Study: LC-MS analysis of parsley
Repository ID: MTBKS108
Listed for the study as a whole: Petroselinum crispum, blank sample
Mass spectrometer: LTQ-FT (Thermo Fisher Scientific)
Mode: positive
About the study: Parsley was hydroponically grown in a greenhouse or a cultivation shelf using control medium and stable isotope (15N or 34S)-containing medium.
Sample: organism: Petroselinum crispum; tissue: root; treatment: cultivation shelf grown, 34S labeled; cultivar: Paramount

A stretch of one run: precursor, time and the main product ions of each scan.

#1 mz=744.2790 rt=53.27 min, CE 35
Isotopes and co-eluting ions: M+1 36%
271.2025=3 / 399.3259=6 / 417.2822=39 / 435.4352=4 / 579.2714=7 / 597.2940=30 / 615.2768=4 / 651.3116=9 / 708.3863=6 / 726.2577=100 / 727.2858=7

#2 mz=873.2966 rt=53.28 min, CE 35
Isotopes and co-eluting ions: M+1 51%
271.0849=11 / 419.4641=14 / 500.2029=11 / 564.3005=54 / 566.1281=26 / 597.0724=12 / 615.4698=13 / 669.6569=11 / 709.1625=14 / 725.4693=19 / 726.3943=69 / 743.2040=21 / 744.4122=100 / 829.5252=34 / 843.3502=13 / 847.8608=13 / 854.3365=24 / 855.4819=68

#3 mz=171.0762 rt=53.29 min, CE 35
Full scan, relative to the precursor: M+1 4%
71.9289=5 / 89.0605=42 / 109.0791=4 / 111.0289=4 / 112.9388=5 / 125.1605=11 / 126.0747=47 / 129.0417=11 / 129.9607=100 / 135.0470=4 / 143.1129=20 / 152.9842=49 / 154.0668=32 / 156.0562=4

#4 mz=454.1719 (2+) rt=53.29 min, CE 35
181.0940=4 / 205.1517=6 / 310.0874=26 / 316.3089=3 / 338.2567=5 / 373.7835=12 / 379.7463=22 / 380.7585=100 / 388.7924=8 / 389.7599=35 / 415.8028=5 / 416.7814=13 / 437.3803=18 / 438.2893=70 / 445.4032=6 / 469.3072=6 / 566.2929=7 / 598.2037=10

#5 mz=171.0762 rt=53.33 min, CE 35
72.0356=5 / 84.0871=6 / 88.9908=66 / 109.1002=10 / 109.9904=3 / 111.1105=5 / 113.0160=6 / 124.9575=9 / 126.0447=48 / 128.9557=14 / 130.0134=100 / 135.1412=5 / 140.9892=3 / 143.0443=26 / 152.9798=47 / 154.0211=28 / 156.0221=5

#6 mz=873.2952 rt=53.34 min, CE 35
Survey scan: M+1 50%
417.4758=7 / 419.1072=10 / 518.9853=7 / 557.4314=10 / 564.4615=58 / 615.3412=21 / 646.7470=10 / 697.5383=6 / 725.6845=13 / 726.3741=22 / 743.1914=10 / 744.4181=100 / 780.4319=8 / 783.4701=17 / 798.4036=9 / 829.4095=22 / 854.2324=14 / 855.4969=30

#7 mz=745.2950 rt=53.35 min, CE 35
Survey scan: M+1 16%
271.1655=39 / 399.3022=7 / 417.2916=39 / 418.3287=3 / 433.2373=12 / 435.2945=6 / 579.3448=6 / 597.3103=27 / 598.3588=5 / 615.2336=4 / 651.3307=11 / 708.4102=8 / 726.3166=100 / 727.3663=18

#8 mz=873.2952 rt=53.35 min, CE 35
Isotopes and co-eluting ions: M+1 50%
419.2667=45 / 437.2958=31 / 548.3574=12 / 565.6086=23 / 566.4446=53 / 599.3731=12 / 617.2911=38 / 726.4686=10 / 727.6173=21 / 728.4675=76 / 745.3373=23 / 746.3787=100 / 800.5139=7 / 813.6438=10 / 830.3464=7 / 831.5741=22 / 856.4377=20 / 857.5058=68

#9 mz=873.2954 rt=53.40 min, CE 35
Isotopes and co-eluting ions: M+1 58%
437.1703=10 / 519.3488=15 / 564.4408=69 / 566.1960=17 / 615.3233=13 / 640.0193=9 / 651.2820=9 / 725.4314=17 / 726.3545=64 / 731.5778=8 / 744.0674=100 / 744.8773=16 / 791.4725=8 / 798.3886=13 / 817.1923=11 / 837.6808=19 / 854.3676=31 / 855.4849=58

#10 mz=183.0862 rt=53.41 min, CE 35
68.9605=3 / 110.9111=4 / 128.9602=12 / 141.9339=5 / 146.9729=62 / 164.9834=100

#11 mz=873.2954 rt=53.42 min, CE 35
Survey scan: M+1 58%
419.3960=33 / 437.1844=31 / 548.4249=13 / 565.5205=11 / 566.2646=53 / 599.3657=12 / 617.3004=25 / 671.5487=9 / 710.4913=6 / 727.3111=8 / 728.4263=55 / 745.2728=14 / 746.3227=100 / 800.5298=14 / 813.4058=6 / 831.4861=18 / 856.5484=16 / 857.4640=47

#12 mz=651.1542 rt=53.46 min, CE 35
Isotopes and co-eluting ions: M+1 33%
271.0947=100 / 433.1679=6 / 519.2448=60 / 565.2065=4
